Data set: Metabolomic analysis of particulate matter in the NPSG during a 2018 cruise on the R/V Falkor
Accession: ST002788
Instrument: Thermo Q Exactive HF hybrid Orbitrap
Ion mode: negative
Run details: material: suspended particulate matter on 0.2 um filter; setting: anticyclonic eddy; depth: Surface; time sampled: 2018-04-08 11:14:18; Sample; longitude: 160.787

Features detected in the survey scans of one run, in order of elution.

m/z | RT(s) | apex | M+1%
377.279 | 109 | 1.5e5 | -
299.150 | 109 | 1.4e5 | -
157.086 | 109 | 1.3e5 | -
321.155 | 109 | 7.4e4 | -
61.002 | 110 | 3.8e5 | -
61.017 | 110 | 3.1e5 | -
60.870 | 111 | 5.6e5 | -
166.050 | 111 | 1.0e5 | -
129.091 | 111 | 4.1e5 | -
96.976 | 111 | 3.8e5 | -
114.019 | 111 | 2.5e5 | -
277.166 | 111 | 1.6e5 | -
97.040 | 111 | 1.4e5 | -
260.122 | 111 | 1.3e5 | -
137.940 | 111 | 1.1e5 | -
283.119 | 112 | 9.4e4 | -
60.957 | 113 | 2.5e5 | -
313.130 | 113 | 1.3e5 | -
187.097 | 114 | 2.9e5 | -
101.023 | 114 | 1.5e5 | -
285.135 | 114 | 1.4e5 | -
145.086 | 114 | 1.3e5 | -
305.161 | 114 | 8.8e4 | -
349.187 | 115 | 1.2e5 | -
213.113 | 115 | 9.2e4 | -
227.332 | 116 | 2.1e5 | -
383.096 | 116 | 1.8e5 | -
365.182 | 116 | 1.4e5 | -
293.124 | 116 | 1.3e5 | -
83.049 | 117 | 1.5e5 | -
87.008 | 118 | 5.5e5 | -
171.102 | 118 | 3.5e5 | -
229.108 | 118 | 2.5e5 | -
255.124 | 118 | 1.3e5 | -
213.073 | 118 | 1.0e5 | -
387.203 | 118 | 7.3e4 | -
185.081 | 119 | 4.5e5 | -
61.036 | 119 | 2.7e5 | -
319.140 | 120 | 1.5e5 | -
80.011 | 120 | 1.3e5 | -
291.145 | 121 | 3.8e5 | -
257.103 | 121 | 2.5e5 | -
111.044 | 121 | 1.6e5 | -
203.056 | 121 | 1.5e5 | -
315.181 | 121 | 1.2e5 | -
225.113 | 121 | 1.1e5 | -
215.165 | 121 | 1.1e5 | -
183.066 | 121 | 9.2e4 | -
82.040 | 122 | 5.8e5 | -
68.013 | 122 | 4.8e5 | -
335.172 | 122 | 4.3e5 | -
134.035 | 122 | 3.9e5 | -
66.009 | 122 | 2.0e5 | -
227.092 | 122 | 1.8e5 | -
199.133 | 122 | 1.4e5 | -
137.035 | 122 | 1.3e5 | -
622.991 | 122 | 1.3e5 | -
393.214 | 122 | 1.3e5 | -
92.024 | 123 | 5.1e5 | -
120.056 | 123 | 4.3e5 | -
171.067 | 123 | 4.3e5 | -
65.013 | 123 | 4.1e5 | -
148.051 | 123 | 4.0e5 | -
136.051 | 123 | 3.9e5 | -
118.040 | 123 | 3.8e5 | -
82.029 | 123 | 3.8e5 | -
81.045 | 123 | 3.5e5 | -
217.108 | 123 | 3.5e5 | -
219.124 | 123 | 3.4e5 | -
130.040 | 123 | 3.1e5 | -
131.035 | 123 | 3.1e5 | -
347.171 | 123 | 2.9e5 | -
110.035 | 123 | 2.8e5 | -
107.024 | 123 | 2.4e5 | -
157.086 | 123 | 2.3e5 | -
147.067 | 123 | 2.2e5 | -
95.024 | 123 | 2.2e5 | -
303.145 | 123 | 2.1e5 | -
111.055 | 123 | 2.1e5 | -
136.076 | 123 | 2.0e5 | -
138.066 | 123 | 1.9e5 | -
146.071 | 123 | 1.8e5 | -
173.118 | 123 | 1.6e5 | -
169.086 | 123 | 1.5e5 | -
99.019 | 123 | 1.3e5 | -
172.062 | 123 | 1.2e5 | -
231.124 | 123 | 1.2e5 | -
96.056 | 123 | 9.8e4 | -
245.103 | 124 | 5.6e5 | -
201.076 | 124 | 4.9e5 | -
157.051 | 124 | 4.7e5 | -
105.045 | 124 | 4.6e5 | -
143.070 | 124 | 4.3e5 | -
133.051 | 124 | 3.7e5 | -
275.114 | 124 | 3.7e5 | -
237.124 | 124 | 3.6e5 | -
187.061 | 124 | 2.7e5 | -
261.135 | 124 | 2.4e5 | -
189.077 | 124 | 2.3e5 | -
186.078 | 124 | 2.3e5 | -
275.150 | 124 | 2.2e5 | -
247.119 | 124 | 2.0e5 | -
90.009 | 124 | 2.0e5 | -
243.087 | 124 | 1.9e5 | -
144.056 | 124 | 1.8e5 | -
93.008 | 124 | 1.8e5 | -
227.328 | 124 | 1.7e5 | -
162.066 | 124 | 1.7e5 | -
125.060 | 124 | 1.5e5 | -
111.019 | 124 | 1.2e5 | -
121.040 | 124 | 1.1e5 | -
129.055 | 125 | 5.1e5 | -
65.997 | 125 | 3.2e5 | -
235.082 | 125 | 1.7e5 | -
78.918 | 125 | 1.6e5 | -
96.008 | 125 | 1.1e5 | -
233.103 | 125 | 4.0e5 | -
127.039 | 125 | 3.3e5 | -
205.108 | 125 | 1.8e5 | -
229.072 | 125 | 1.3e5 | -
246.930 | 125 | 1.2e5 | -
166.050 | 125 | 1.2e5 | -
60.016 | 125 | 1.1e5 | -
321.156 | 125 | 1.0e5 | -
97.065 | 126 | 3.8e5 | -
305.124 | 126 | 1.9e5 | -
243.160 | 126 | 1.5e5 | -
119.034 | 126 | 1.3e5 | -
199.061 | 126 | 1.2e5 | -
215.129 | 126 | 1.0e5 | -
101.034 | 127 | 1.4e5 | -
124.998 | 127 | 1.2e5 | -
150.055 | 127 | 1.1e5 | -
101.060 | 128 | 3.2e5 | -
217.071 | 128 | 1.8e5 | -
61.009 | 128 | 1.6e5 | -
299.150 | 128 | 9.9e4 | -
165.018 | 129 | 1.8e5 | -
293.161 | 129 | 1.7e5 | -
89.023 | 129 | 1.0e5 | -
336.328 | 130 | 1.3e5 | -
260.122 | 130 | 7.6e4 | -
121.051 | 131 | 3.5e5 | -
61.027 | 131 | 2.8e5 | -
124.051 | 131 | 2.3e5 | -
84.008 | 131 | 1.4e5 | -
185.045 | 131 | 9.0e4 | -
61.001 | 132 | 4.2e5 | -
122.035 | 132 | 2.6e5 | -
117.055 | 132 | 1.4e5 | -
163.062 | 134 | 4.6e5 | -
133.051 | 134 | 2.8e5 | -
93.008 | 134 | 1.5e5 | -
247.082 | 134 | 1.4e5 | -
61.017 | 135 | 4.8e5 | -
60.979 | 135 | 2.0e5 | -
209.094 | 135 | 2.0e5 | -
75.993 | 135 | 1.9e5 | -
61.005 | 135 | 1.8e5 | -
146.071 | 135 | 1.4e5 | -
111.044 | 135 | 1.3e5 | -
172.976 | 136 | 1.4e5 | -
78.918 | 137 | 1.3e5 | -
163.076 | 137 | 1.1e5 | -
209.045 | 137 | 2.0e5 | -
122.060 | 137 | 7.8e4 | -
172.957 | 138 | 5.5e5 | -
111.019 | 138 | 1.4e5 | -
85.998 | 138 | 9.9e4 | -
124.998 | 138 | 9.7e4 | -
199.097 | 139 | 1.6e5 | -
138.066 | 140 | 1.8e5 | -
103.039 | 140 | 1.3e5 | -
259.082 | 142 | 7.0e4 | -
235.119 | 143 | 3.5e5 | -
110.035 | 146 | 1.3e5 | -
231.124 | 146 | 1.3e5 | -
111.019 | 146 | 1.2e5 | -
319.140 | 146 | 1.0e5 | -
301.129 | 147 | 1.2e5 | -
124.998 | 147 | 9.8e4 | -
137.940 | 147 | 8.2e4 | -
166.050 | 148 | 1.2e5 | -
361.151 | 148 | 9.5e4 | -
61.017 | 148 | 5.4e5 | -
96.008 | 148 | 1.2e5 | -
154.946 | 149 | 2.8e5 | -
134.960 | 149 | 1.8e5 | -
290.133 | 149 | 1.2e5 | -
261.098 | 150 | 1.8e5 | -
61.010 | 150 | 1.7e5 | -
61.027 | 151 | 2.6e5 | -
345.156 | 151 | 1.5e5 | -
317.125 | 151 | 9.6e4 | -
60.869 | 152 | 4.4e5 | -
227.327 | 152 | 2.1e5 | -
299.150 | 152 | 9.9e4 | -
131.035 | 153 | 3.9e5 | -
133.051 | 153 | 2.2e5 | -
186.078 | 153 | 1.3e5 | -
122.966 | 153 | 9.3e4 | -
61.009 | 154 | 1.9e5 | -
60.974 | 154 | 1.6e5 | -
373.187 | 154 | 1.2e5 | -
359.171 | 154 | 8.6e4 | -
65.013 | 156 | 5.8e5 | -
68.013 | 156 | 5.7e5 | -
92.024 | 156 | 5.4e5 | -
86.024 | 156 | 5.4e5 | -
148.051 | 156 | 4.9e5 | -
65.997 | 156 | 4.7e5 | -
150.066 | 156 | 4.2e5 | -
134.035 | 156 | 4.2e5 | -
123.055 | 156 | 4.1e5 | -
111.055 | 156 | 3.4e5 | -
114.019 | 156 | 2.6e5 | -
147.066 | 156 | 2.2e5 | -
84.008 | 156 | 1.8e5 | -
74.024 | 156 | 1.7e5 | -
95.024 | 156 | 1.4e5 | -
200.173 | 156 | 1.2e5 | -
239.140 | 156 | 9.8e4 | -
121.028 | 157 | 3.2e5 | -
303.145 | 157 | 2.0e5 | -
311.169 | 157 | 1.4e5 | -
277.166 | 157 | 1.3e5 | -
403.197 | 157 | 1.2e5 | -
95.979 | 158 | 4.4e5 | -
245.139 | 158 | 1.7e5 | -
101.034 | 158 | 1.3e5 | -
64.000 | 158 | 1.3e5 | -
293.176 | 159 | 1.7e5 | -
199.133 | 159 | 1.4e5 | -
325.185 | 159 | 1.3e5 | -
119.034 | 159 | 1.2e5 | -
117.091 | 159 | 1.1e5 | -
123.044 | 161 | 9.2e4 | -
117.055 | 161 | 6.7e4 | -
96.959 | 162 | 4.0e5 | -
61.017 | 162 | 3.0e5 | -
331.140 | 163 | 1.4e5 | -
186.078 | 164 | 2.5e5 | -
60.979 | 164 | 1.9e5 | -
130.063 | 164 | 1.6e5 | -
146.071 | 164 | 1.3e5 | -
209.094 | 164 | 1.3e5 | -
137.035 | 164 | 1.2e5 | -
299.114 | 164 | 9.1e4 | -
140.009 | 165 | 1.1e5 | -
205.108 | 166 | 9.5e4 | -
65.997 | 167 | 2.8e5 | -
68.013 | 168 | 3.8e5 | -
125.035 | 168 | 2.2e5 | -
290.133 | 168 | 1.5e5 | -
61.027 | 169 | 3.1e5 | -
114.019 | 169 | 1.8e5 | -
60.016 | 169 | 1.3e5 | -
293.161 | 169 | 1.1e5 | -
162.066 | 170 | 1.4e5 | -
122.035 | 170 | 1.4e5 | -
83.049 | 170 | 1.3e5 | -
283.119 | 170 | 1.3e5 | -
60.957 | 170 | 2.4e5 | -
103.039 | 170 | 1.4e5 | -
247.082 | 170 | 9.3e4 | -
61.017 | 171 | 5.5e5 | -
299.150 | 171 | 1.4e5 | -
185.118 | 171 | 1.0e5 | -
161.045 | 171 | 9.1e4 | -
125.899 | 171 | 7.6e4 | -
243.087 | 172 | 1.5e5 | -
227.201 | 172 | 1.3e5 | -
293.125 | 172 | 1.1e5 | -
405.213 | 173 | 1.2e5 | -
137.940 | 173 | 1.1e5 | -
127.075 | 174 | 1.3e5 | -
255.087 | 174 | 9.7e4 | -
214.080 | 174 | 8.9e4 | -
329.161 | 175 | 1.3e5 | -
128.034 | 175 | 1.2e5 | -
205.108 | 175 | 9.4e4 | -
123.044 | 176 | 1.4e5 | -
116.933 | 177 | 4.0e5 | -
61.027 | 177 | 2.5e5 | -
311.169 | 178 | 1.3e5 | -
157.086 | 178 | 1.3e5 | -
562.875 | 178 | 1.2e5 | -
339.904 | 179 | 5.5e5 | -
123.901 | 179 | 2.4e5 | -
239.140 | 179 | 1.0e5 | -
285.135 | 180 | 1.1e5 | -
162.066 | 181 | 1.5e5 | -
93.045 | 181 | 1.4e5 | -
200.173 | 181 | 1.2e5 | -
389.182 | 181 | 1.1e5 | -
137.940 | 182 | 9.0e4 | -
319.140 | 182 | 1.4e5 | -
133.991 | 182 | 1.3e5 | -
393.214 | 182 | 1.3e5 | -
105.045 | 183 | 4.6e5 | -
82.029 | 183 | 4.3e5 | -
68.013 | 183 | 4.2e5 | -
81.045 | 183 | 4.0e5 | -
131.035 | 183 | 2.7e5 | -
137.035 | 183 | 2.6e5 | -
133.051 | 183 | 2.2e5 | -
560.876 | 183 | 2.0e5 | -
191.092 | 183 | 1.8e5 | -
125.060 | 183 | 1.3e5 | -
196.910 | 184 | 2.9e5 | -
331.140 | 184 | 1.5e5 | -
126.904 | 184 | 1.5e5 | -
215.165 | 184 | 1.2e5 | -
203.056 | 184 | 1.2e5 | -
283.119 | 184 | 1.1e5 | -
78.918 | 184 | 1.1e5 | -
139.075 | 184 | 8.4e4 | -
99.019 | 185 | 1.3e5 | -
299.114 | 185 | 1.2e5 | -
260.122 | 185 | 8.7e4 | -
121.051 | 186 | 4.4e5 | -
99.044 | 186 | 3.0e5 | -
93.008 | 186 | 1.6e5 | -
183.066 | 186 | 1.1e5 | -
336.328 | 187 | 1.3e5 | -
75.008 | 188 | 1.8e5 | -
97.065 | 189 | 3.0e5 | -
198.923 | 189 | 2.2e5 | -
169.069 | 189 | 1.7e5 | -
135.970 | 190 | 4.7e5 | -
92.024 | 190 | 4.1e5 | -
124.051 | 190 | 2.2e5 | -
163.062 | 190 | 2.0e5 | -
138.066 | 190 | 2.0e5 | -
108.019 | 190 | 1.2e5 | -
349.187 | 190 | 1.1e5 | -
210.059 | 190 | 1.0e5 | -
60.870 | 191 | 4.7e5 | -
147.067 | 191 | 1.7e5 | -
301.166 | 191 | 1.5e5 | -
101.023 | 191 | 1.3e5 | -
357.192 | 191 | 1.2e5 | -
318.164 | 191 | 8.7e4 | -
60.979 | 192 | 1.4e5 | -
299.114 | 192 | 1.2e5 | -
153.091 | 192 | 7.9e4 | -
113.034 | 192 | 8.4e4 | -
301.129 | 193 | 1.4e5 | -
213.113 | 193 | 8.1e4 | -
65.013 | 194 | 4.2e5 | -
111.044 | 195 | 1.7e5 | -
96.056 | 195 | 1.3e5 | -
89.023 | 195 | 1.2e5 | -
121.040 | 195 | 8.1e4 | -
128.034 | 196 | 1.4e5 | -
389.182 | 196 | 1.3e5 | -
60.870 | 197 | 3.5e5 | -
227.129 | 197 | 1.9e5 | -
299.150 | 197 | 1.6e5 | -
60.974 | 197 | 1.4e5 | -
260.122 | 197 | 1.1e5 | -
215.165 | 197 | 1.0e5 | -
93.033 | 198 | 3.4e5 | -
227.319 | 198 | 2.1e5 | -
80.916 | 198 | 2.0e5 | -
345.156 | 198 | 1.3e5 | -
123.044 | 198 | 1.3e5 | -
227.201 | 198 | 1.1e5 | -
261.097 | 199 | 2.5e5 | -
61.009 | 199 | 1.8e5 | -
146.024 | 199 | 8.7e4 | -
134.960 | 200 | 1.5e5 | -
405.213 | 200 | 1.4e5 | -
194.076 | 200 | 1.1e5 | -
60.956 | 201 | 3.0e5 | -
100.039 | 201 | 1.1e5 | -
119.034 | 202 | 1.0e5 | -
283.119 | 203 | 1.1e5 | -
124.998 | 203 | 1.1e5 | -
169.086 | 203 | 1.1e5 | -
200.173 | 204 | 9.9e4 | -
359.171 | 204 | 7.8e4 | -
101.034 | 205 | 1.2e5 | -
317.124 | 205 | 1.1e5 | -
186.078 | 208 | 2.4e5 | -
227.092 | 208 | 1.6e5 | -
60.974 | 208 | 1.4e5 | -
172.062 | 208 | 1.4e5 | -
99.019 | 208 | 1.3e5 | -
213.073 | 208 | 1.2e5 | -
375.203 | 209 | 2.3e5 | -
373.187 | 209 | 2.0e5 | -
235.082 | 209 | 1.5e5 | -
191.092 | 209 | 9.9e4 | -
162.066 | 210 | 2.1e5 | -
80.011 | 210 | 1.4e5 | -
363.166 | 211 | 1.5e5 | -
123.044 | 211 | 1.3e5 | -
78.918 | 211 | 1.3e5 | -
137.940 | 211 | 1.3e5 | -
